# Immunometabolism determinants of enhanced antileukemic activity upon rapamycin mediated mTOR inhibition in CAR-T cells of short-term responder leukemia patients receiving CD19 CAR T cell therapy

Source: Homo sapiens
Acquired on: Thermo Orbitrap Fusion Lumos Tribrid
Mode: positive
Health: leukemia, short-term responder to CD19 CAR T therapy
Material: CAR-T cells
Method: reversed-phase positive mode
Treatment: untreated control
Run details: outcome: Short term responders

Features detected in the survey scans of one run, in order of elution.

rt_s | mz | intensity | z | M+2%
927 | 500.431 | 1.2e6 | - | -
927 | 472.400 | 8.2e5 | - | -
927 | 356.070 | 8.2e5 | - | -
927 | 161.132 | 7.5e5 | - | -
927 | 628.195 | 7.4e5 | - | -
927 | 235.169 | 7.2e5 | - | -
927 | 179.143 | 6.6e5 | - | -
927 | 328.212 | 6.5e5 | - | -
927 | 214.253 | 6.5e5 | - | -
927 | 613.148 | 6.3e5 | - | -
927 | 596.138 | 6.0e5 | - | -
927 | 456.369 | 5.9e5 | - | -
927 | 137.060 | 4.6e5 | - | -
927 | 542.442 | 4.4e5 | - | -
927 | 248.059 | 8.1e5 | - | -
927 | 357.067 | 7.0e5 | - | -
927 | 258.170 | 6.7e5 | - | -
927 | 221.117 | 5.8e5 | - | -
927 | 265.216 | 5.6e5 | - | -
927 | 137.132 | 5.2e5 | - | -
927 | 185.117 | 5.2e5 | - | -
927 | 170.118 | 4.7e5 | - | -
928 | 878.282 | 1.2e6 | 1 | 64
928 | 101.509 | 7.5e5 | - | -
928 | 488.322 | 6.0e5 | - | -
928 | 124.103 | 5.5e5 | - | -
928 | 158.154 | 5.2e5 | - | -
928 | 315.253 | 1.2e6 | - | -
928 | 796.585 | 8.4e5 | - | -
928 | 506.296 | 7.9e5 | - | -
928 | 138.995 | 7.8e5 | - | -
928 | 745.559 | 5.5e5 | - | -
928 | 668.618 | 5.2e5 | - | -
928 | 430.317 | 5.0e5 | - | -
928 | 272.186 | 4.4e5 | - | -
929 | 267.159 | 2.1e6 | - | -
929 | 631.175 | 1.3e6 | - | -
929 | 163.112 | 1.0e6 | - | -
929 | 1073.307 | 9.8e5 | - | -
929 | 552.338 | 6.8e5 | - | -
929 | 284.186 | 5.9e5 | - | -
929 | 428.337 | 5.4e5 | - | -
929 | 233.154 | 5.3e5 | - | -
929 | 486.379 | 5.3e5 | - | -
929 | 321.279 | 5.0e5 | - | -
930 | 219.138 | 8.3e5 | - | -
930 | 311.222 | 7.8e5 | - | -
930 | 498.416 | 6.8e5 | - | -
930 | 405.266 | 6.8e5 | - | -
930 | 446.312 | 6.7e5 | - | -
930 | 816.215 | 6.5e5 | - | -
930 | 419.352 | 6.3e5 | - | -
930 | 386.290 | 6.2e5 | - | -
930 | 143.959 | 6.2e5 | - | -
930 | 194.154 | 6.1e5 | - | -
930 | 209.154 | 5.9e5 | - | -
930 | 455.265 | 5.5e5 | - | -
930 | 363.326 | 2.1e6 | - | -
930 | 398.363 | 1.8e6 | - | -
930 | 135.117 | 1.0e6 | - | -
930 | 1002.286 | 9.9e5 | - | -
930 | 302.160 | 7.1e5 | - | -
930 | 169.122 | 6.5e5 | - | -
930 | 474.306 | 6.1e5 | - | -
930 | 511.252 | 5.3e5 | - | -
931 | 111.522 | 1.4e6 | - | -
931 | 1072.307 | 9.7e5 | - | -
931 | 403.319 | 6.9e5 | - | -
931 | 153.127 | 4.2e5 | - | -
931 | 113.017 | 9.9e5 | - | -
931 | 100.014 | 7.3e5 | - | -
931 | 149.132 | 6.8e5 | - | -
933 | 123.964 | 1.9e6 | - | -
933 | 105.954 | 1.3e6 | - | -
933 | 125.096 | 1.1e6 | - | -
933 | 195.102 | 1.0e6 | - | -
933 | 485.273 | 7.2e5 | - | -
933 | 197.154 | 6.5e5 | - | -
933 | 453.248 | 6.1e5 | - | -
933 | 265.180 | 5.6e5 | - | -
933 | 531.278 | 5.6e5 | - | -
933 | 478.265 | 5.6e5 | - | -
933 | 136.022 | 5.4e5 | - | -
933 | 557.294 | 5.3e5 | - | -
934 | 313.274 | 1.6e6 | - | -
934 | 811.603 | 6.4e5 | - | -
934 | 167.070 | 5.3e5 | - | -
934 | 384.347 | 7.5e5 | - | -
934 | 181.086 | 6.7e5 | - | -
934 | 343.211 | 6.2e5 | - | -
934 | 488.286 | 5.9e5 | - | -
934 | 340.197 | 5.9e5 | - | -
934 | 192.102 | 5.8e5 | - | -
934 | 287.149 | 5.7e5 | - | -
935 | 409.201 | 1.9e6 | - | -
935 | 300.181 | 1.2e6 | - | -
935 | 404.228 | 1.1e6 | - | -
935 | 256.154 | 9.0e5 | - | -
935 | 255.196 | 7.7e5 | - | -
935 | 528.426 | 6.8e5 | - | -
